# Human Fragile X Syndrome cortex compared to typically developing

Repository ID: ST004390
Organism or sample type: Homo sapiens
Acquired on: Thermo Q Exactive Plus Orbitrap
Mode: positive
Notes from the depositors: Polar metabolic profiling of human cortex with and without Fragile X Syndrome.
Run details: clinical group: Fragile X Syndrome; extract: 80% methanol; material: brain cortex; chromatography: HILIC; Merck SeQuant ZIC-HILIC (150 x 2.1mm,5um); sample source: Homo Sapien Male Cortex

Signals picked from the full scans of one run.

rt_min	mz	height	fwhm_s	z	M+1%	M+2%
8.89	104.071	5.5e7	7	-	-	-
8.89	86.061	1.6e7	10	-	-	-
8.89	198.052	1.9e6	21	1	7	-
8.91	184.073	2.7e8	24	1	5	1
8.91	116.034	1.6e6	17	-	-	-
8.91	106.050	1.6e6	25	-	-	-
8.91	238.045	1.2e6	23	-	-	-
8.91	206.055	1.2e6	23	-	-	-
8.91	148.067	7.6e5	23	-	-	-
8.94	262.050	4.3e6	27	1	4	5
8.94	178.123	2.0e6	23	1	12	-
8.94	185.071	9.2e5	23	-	-	-
8.96	148.060	1.2e8	24	1	6	1
8.96	176.055	2.2e7	25	1	6	1
8.96	134.045	1.8e7	27	1	4	1
8.96	158.045	1.1e7	25	1	6	-
8.96	424.195	8.9e5	14	-	-	-
8.98	102.055	8.4e6	24	1	6	-
8.98	159.076	5.7e6	8	1	7	-
8.98	218.150	7.1e5	23	-	-	-
9.01	156.077	5.8e7	10	-	-	-
9.01	88.040	4.5e6	11	-	-	-
9.01	116.034	1.7e6	14	-	-	-
9.01	148.055	7.2e5	21	-	-	-
9.03	86.061	3.5e6	9	-	-	-
9.03	88.076	2.6e6	14	-	-	-
9.03	118.061	2.3e6	16	1	5	-
9.03	198.037	1.8e6	21	-	-	-
9.03	83.061	1.1e6	11	-	-	-
9.03	113.071	7.0e5	14	-	-	-
9.03	74.024	6.8e5	28	-	-	-
9.05	241.129	3.1e7	17	1	11	1
9.05	110.072	1.7e7	18	1	6	-
9.05	176.103	5.4e6	17	1	7	2
9.05	223.119	5.0e6	17	1	12	-
9.05	224.103	1.2e6	16	-	-	-
9.05	157.074	7.0e5	17	-	-	-
9.05	162.076	6.7e5	17	-	-	-
9.08	157.080	4.3e6	20	1	3	-
9.08	98.985	2.4e6	56	-	-	-
9.10	93.045	8.2e5	18	-	-	-
9.15	489.114	1.8e6	19	1	17	-
9.15	173.021	8.2e5	26	-	-	-
9.17	113.108	2.0e6	68	-	-	-
9.22	276.119	3.1e6	19	1	11	2
9.22	185.111	7.3e5	6	-	-	-
9.22	215.154	7.1e5	7	-	-	-
9.24	245.113	1.9e6	22	1	13	-
9.27	232.129	1.3e7	17	1	10	-
9.27	215.103	1.0e6	19	1	8	-
9.32	192.032	7.0e5	23	-	-	-
9.34	88.076	3.1e6	53	-	-	-
9.34	183.078	2.5e6	244	-	-	-
9.44	231.097	1.3e6	23	1	11	-
9.46	176.067	2.9e6	20	1	6	-
9.46	277.139	7.1e5	17	1	12	-
9.49	171.149	3.9e6	123	-	-	-
9.51	175.083	3.8e6	17	1	6	-
9.51	241.031	1.1e6	15	1	7	-
9.54	118.086	6.1e6	104	-	-	-
9.54	283.045	7.5e5	15	-	-	-
9.58	142.026	5.2e6	19	1	3	1
9.66	247.129	4.5e6	20	1	11	-
9.66	344.085	7.4e5	16	1	12	-
9.70	233.149	9.7e5	29	1	12	-
9.78	104.107	7.4e6	6	-	-	-
9.82	223.075	1.5e7	20	1	8	4
9.82	233.113	9.9e6	19	1	10	1
9.82	216.087	1.5e6	19	1	10	-
9.82	335.073	1.2e6	17	1	9	-
9.85	74.097	4.6e6	65	-	-	-
9.85	88.022	1.2e6	24	-	-	-
9.85	134.027	1.0e6	20	-	-	-
9.97	260.197	1.2e6	17	1	17	-
9.99	88.076	3.0e6	6	-	-	-
10.02	205.155	2.6e6	21	1	13	-
10.02	104.103	1.6e6	10	-	-	-
10.04	104.111	2.0e6	21	-	-	-
10.09	104.107	3.0e8	14	1	6	-
10.09	203.052	5.0e6	11	1	7	-
10.13	105.104	1.2e6	23	-	-	-
10.13	104.118	7.0e5	6	-	-	-
10.16	327.080	3.7e6	22	1	14	-
10.16	343.053	9.0e5	24	-	-	-
10.18	104.107	2.9e8	13	1	6	-
10.23	308.127	1.6e6	20	1	15	7
10.30	148.060	4.7e6	21	-	-	-
10.33	350.155	3.1e6	19	1	15	-
10.33	157.079	1.5e6	6	-	-	-
10.33	364.065	9.7e5	23	-	-	-
10.33	185.111	6.7e5	6	-	-	-
10.35	427.095	2.4e6	23	1	15	10
10.37	305.098	8.7e6	22	1	13	2
10.40	366.150	2.5e6	16	1	15	-
10.40	175.144	7.5e5	17	-	-	-
10.45	277.103	1.9e6	26	1	14	-
10.52	171.149	3.8e6	35	-	-	-
10.57	203.150	1.8e7	22	1	9	-
10.57	262.092	1.5e6	20	1	13	-
10.59	132.077	1.3e7	7	1	5	-
10.59	258.110	1.6e6	9	-	-	-
10.66	113.108	2.1e6	42	-	-	-
10.66	261.037	7.6e5	19	1	8	-
10.79	613.159	1.2e6	20	1	26	10
10.81	132.077	2.9e6	29	-	-	-
11.08	118.086	6.0e6	48	-	-	-
11.37	189.160	2.3e6	22	1	10	-
11.54	116.071	2.5e6	20	1	8	-
11.54	133.097	2.2e6	19	1	6	-
11.54	115.087	7.1e5	19	-	-	-
11.64	670.805	6.7e5	15	-	-	-
11.73	161.128	3.8e6	9	-	-	-
11.83	144.102	2.7e6	23	1	8	-
11.88	161.128	4.8e6	18	1	8	-
12.12	118.086	5.4e6	39	-	-	-
12.32	118.086	5.7e6	15	-	-	-
12.39	147.113	4.9e6	7	-	-	-
12.39	130.086	3.2e6	7	-	-	-
12.51	157.079	1.4e6	12	-	-	-
12.54	118.086	5.6e6	9	-	-	-
12.54	232.165	3.9e6	23	1	10	-
12.59	204.134	8.4e5	22	1	9	-
12.61	84.081	5.4e6	22	1	6	-
12.61	246.181	3.6e6	20	1	13	-
12.61	344.059	7.2e5	19	1	13	-
12.63	147.113	1.6e7	22	1	7	-
12.63	130.086	1.1e7	20	1	7	-
12.63	322.077	1.8e6	19	1	12	-
12.63	129.102	7.2e5	25	-	-	-
12.66	169.095	7.5e5	25	-	-	-
12.80	119.086	7.1e5	185	-	-	-
12.83	175.119	4.1e6	6	-	-	-
12.88	118.087	6.0e6	32	-	-	-
12.90	113.108	2.3e6	153	-	-	-
13.02	175.119	4.3e7	9	-	-	-
13.02	137.071	2.7e6	33	-	-	-
13.19	175.119	6.6e7	13	1	7	-
13.19	158.092	1.1e6	29	1	7	-
13.22	116.071	9.5e5	42	1	7	-
13.22	197.101	7.8e5	20	1	7	-
13.24	130.098	8.3e5	28	-	-	-
13.24	219.109	7.9e5	22	1	9	-
13.26	176.116	1.0e6	29	-	-	-
13.36	260.172	6.8e5	31	-	-	-
13.39	88.076	3.8e6	228	-	-	-
13.43	74.097	4.6e6	208	-	-	-
13.46	183.078	3.0e6	95	-	-	-
13.51	119.086	8.1e5	48	-	-	-
13.60	157.079	1.1e6	67	1	8	-
13.63	104.107	9.7e5	6	-	-	-
13.70	119.086	7.6e5	6	-	-	-
13.80	118.087	6.6e6	39	-	-	-
13.80	113.108	2.4e6	44	-	-	-
13.82	74.097	4.4e6	23	-	-	-
13.87	119.086	7.2e5	10	-	-	-
13.99	88.076	3.9e6	12	-	-	-
13.99	119.086	7.7e5	18	-	-	-
14.12	118.087	6.4e6	10	-	-	-
14.16	74.097	4.3e6	13	-	-	-
14.19	88.076	3.9e6	12	-	-	-
14.24	74.097	4.2e6	9	-	-	-
14.46	119.086	8.5e5	32	-	-	-
14.48	88.076	4.0e6	29	-	-	-
14.51	118.087	6.4e6	42	-	-	-
14.63	74.097	4.2e6	19	-	-	-
14.80	119.086	7.8e5	7	-	-	-
14.92	88.076	3.9e6	25	-	-	-
15.16	119.086	8.4e5	35	-	-	-
15.26	74.097	4.4e6	9	-	-	-
15.26	88.076	4.1e6	18	-	-	-
15.38	74.097	4.4e6	15	-	-	-
15.55	119.086	8.8e5	15	-	-	-
15.60	74.097	4.3e6	10	-	-	-
15.67	74.097	4.4e6	12	-	-	-
15.70	118.087	6.6e6	57	-	-	-
15.72	88.076	4.1e6	34	-	-	-
15.94	74.097	4.8e6	15	-	-	-
16.02	88.076	4.1e6	12	-	-	-
16.04	74.097	4.7e6	29	-	-	-
